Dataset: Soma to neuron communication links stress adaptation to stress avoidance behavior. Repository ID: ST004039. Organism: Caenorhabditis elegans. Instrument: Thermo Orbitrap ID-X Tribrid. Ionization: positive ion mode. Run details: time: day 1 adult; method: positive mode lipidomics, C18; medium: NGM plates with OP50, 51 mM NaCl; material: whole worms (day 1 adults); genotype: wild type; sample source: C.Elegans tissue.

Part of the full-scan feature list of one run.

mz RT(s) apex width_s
576.332 214 2.9e6 11
468.308 218 1.2e7 6
440.373 220 8.6e6 6
654.332 224 1.4e7 6
682.363 224 3.3e6 8
476.358 224 2.6e6 8
637.305 224 2.6e6 8
536.371 227 2.7e7 8
303.232 227 3.1e6 8
724.966 227 3.0e6 14
430.389 229 3.0e6 8
640.393 230 3.4e6 8
428.373 230 2.4e6 8
494.324 235 4.9e6 6
524.371 239 6.0e6 8
518.369 246 7.3e6 9
546.400 246 3.2e6 9
482.324 247 1.3e7 6
466.329 270 1.5e7 6
468.345 274 9.8e6 6
413.266 293 2.8e6 47
391.284 328 1.1e7 61
436.342 328 4.1e6 61
798.507 331 5.3e6 9
371.315 337 9.2e6 8
416.373 337 3.3e6 9
774.507 344 5.1e6 12
812.522 358 1.8e7 9
772.491 360 6.5e6 6
800.522 366 8.3e7 8
822.504 366 5.5e6 11
858.575 366 2.3e6 8
750.507 372 2.8e6 12
788.522 381 5.7e6 12
738.507 384 3.1e6 12
776.522 388 1.5e7 9
848.519 390 6.1e6 20
814.538 393 3.9e6 12
826.588 395 3.0e6 11
826.538 396 4.5e8 11
383.388 398 2.4e6 8
540.426 401 5.2e6 8
884.591 401 3.0e6 12
1365.956 401 2.6e6 6
801.552 407 2.9e6 8
726.507 408 2.9e6 11
812.522 411 4.2e6 9
814.538 413 1.5e7 9
784.491 420 4.8e6 9
860.591 420 2.9e6 21
824.519 422 5.3e6 23
802.538 423 1.8e8 12
764.522 425 1.3e7 11
440.410 425 7.5e6 8
790.537 431 2.2e7 11
828.553 437 2.4e8 12
886.606 439 3.0e6 15
397.404 440 2.2e7 8
379.393 440 6.9e6 8
850.535 440 6.0e6 15
740.522 445 1.0e7 18
752.522 446 6.2e7 9
774.504 446 2.9e6 9
900.559 446 2.3e6 8
760.491 451 4.2e6 8
778.538 457 5.5e7 12
816.554 457 1.0e7 12
828.553 460 1.6e8 11
850.535 460 4.3e6 12
886.606 462 2.2e6 15
786.507 468 5.1e6 9
755.542 471 3.2e6 11
862.607 472 2.5e6 18
792.554 474 5.3e6 9
728.522 475 5.7e6 11
826.535 477 5.0e6 20
804.553 480 2.4e8 14
804.533 481 4.9e6 8
830.569 483 2.1e7 11
766.538 486 1.7e8 11
716.522 486 3.3e6 15
788.520 487 3.8e6 9
754.538 490 2.0e7 9
413.399 495 1.1e7 9
792.553 497 5.3e7 12
780.553 497 4.6e7 11
814.535 497 2.6e6 12
802.535 497 2.3e6 12
742.538 498 2.0e7 9
744.545 498 2.4e6 9
790.538 501 5.1e6 11
752.522 504 3.2e6 14
818.570 504 2.4e6 9
852.551 507 4.1e6 15
830.569 509 1.6e8 12
704.522 509 3.7e6 14
762.507 515 5.8e6 8
742.538 516 2.6e7 12
568.457 516 3.3e6 8
724.491 518 5.0e6 9
754.538 519 9.5e6 9
806.569 527 6.9e7 11
792.553 531 2.3e8 11
814.535 533 3.7e6 17
689.559 535 3.6e6 9
730.538 538 3.1e7 9
818.569 538 1.1e7 12
692.523 538 3.7e6 9
788.522 544 2.9e6 11
780.554 545 2.7e7 9
795.573 545 5.1e6 27
782.560 545 3.5e6 9
768.554 547 4.3e7 11
756.554 551 3.4e7 9
718.538 553 1.3e7 11
778.538 553 6.2e6 9
902.575 556 3.3e6 9
441.467 559 2.5e6 8
832.585 560 4.1e7 9
730.538 560 7.2e6 8
468.441 560 3.0e6 9
768.554 563 4.6e7 9
425.435 563 3.6e6 8
780.554 565 6.7e7 9
750.507 566 3.1e6 9
806.531 568 3.2e6 12
806.569 571 4.3e8 12
828.551 574 3.8e6 23
688.491 574 2.4e6 8
782.569 579 6.9e7 18
703.575 579 2.4e6 8
744.554 582 6.3e7 9
706.538 582 5.6e6 9
1488.100 582 2.5e6 8
794.569 583 6.0e7 11
718.538 589 1.0e7 9
820.585 589 2.6e6 12
832.585 594 4.4e7 14
792.554 594 1.3e7 9
770.569 595 9.4e6 9
732.554 597 9.2e6 9
726.507 601 2.3e6 12
756.554 603 1.1e7 12
744.554 605 3.5e7 11
738.507 605 2.1e7 9
782.569 608 6.8e7 11
764.522 609 3.3e7 11
794.569 614 1.1e8 11
678.509 615 7.0e6 9
770.569 617 3.4e7 12
702.507 621 5.0e6 8
808.585 626 1.5e8 11
830.567 626 4.2e6 12
866.638 626 2.5e6 14
676.491 630 2.5e6 8
770.569 635 1.5e8 11
732.554 635 3.6e7 14
794.569 635 2.5e7 11
792.551 635 3.2e6 15
738.647 639 1.3e7 11
714.507 644 6.5e6 9
702.507 645 2.9e6 9
740.523 647 7.7e6 8
758.569 649 5.4e7 12
834.600 650 1.9e7 11
752.522 655 3.0e7 11
782.569 656 8.1e6 8
808.585 659 5.6e7 9
820.584 664 2.3e8 9
842.566 665 3.7e6 14
766.538 667 5.6e6 11
796.585 673 4.9e7 12
758.569 676 3.9e7 11
720.554 676 5.1e6 9
752.523 677 1.4e7 9
728.523 677 3.8e6 12
784.585 680 1.8e8 12
690.507 680 4.8e6 20
746.570 683 4.8e7 15
806.568 688 6.8e6 11
716.523 693 4.6e6 9
758.569 694 8.8e7 11
728.523 694 4.4e6 11
780.552 694 2.8e6 11
822.601 696 4.7e6 23
772.585 699 3.2e7 9
740.523 699 2.9e6 8
766.538 703 3.4e6 9
796.585 705 3.7e7 9
469.498 705 7.1e6 9
433.477 705 3.9e6 9
616.588 705 3.4e6 9
599.561 705 2.7e6 9
834.601 706 2.1e7 11
658.598 706 6.7e6 11
778.538 706 5.4e6 11
770.570 706 4.4e6 9
613.540 708 2.9e7 9
630.567 708 6.6e6 9
1366.147 709 2.5e6 8
